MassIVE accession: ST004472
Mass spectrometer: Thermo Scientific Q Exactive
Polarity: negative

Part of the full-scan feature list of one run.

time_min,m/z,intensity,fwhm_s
18.15,77.015,4.5e4,4
18.15,295.920,4.3e4,51
18.17,97.000,6.5e4,5
18.18,145.042,4.1e4,4
18.19,96.939,7.0e4,8
18.20,76.970,1.7e5,14
18.22,154.940,5.0e4,4
18.23,96.939,6.3e4,6
18.23,140.964,5.4e4,5
18.23,145.043,4.2e4,3
18.25,97.000,7.5e4,5
18.25,391.908,4.7e4,49
18.26,141.070,6.7e4,23
18.31,96.939,7.2e4,5
18.31,140.963,5.6e4,6
18.31,154.939,4.9e4,5
18.33,247.990,2.3e5,83
18.33,214.131,3.9e4,12
18.35,76.970,1.7e5,19
18.37,315.927,5.5e4,52
18.39,140.963,5.7e4,6
18.39,154.940,5.2e4,11
18.39,145.043,3.8e4,6
18.52,154.940,5.2e4,2
18.53,96.939,8.6e4,5
18.57,155.063,5.1e4,6
18.59,173.957,4.2e4,17
18.59,77.015,3.9e4,3
18.63,77.015,3.8e4,3
18.66,97.000,9.7e4,9
18.67,155.064,4.1e4,6
18.69,140.964,5.0e4,12
18.70,96.939,9.6e4,6
18.72,155.063,5.2e4,8
18.72,141.070,5.1e4,18
18.85,96.939,9.8e4,5
18.93,140.963,4.6e4,7
18.93,194.818,4.2e4,7
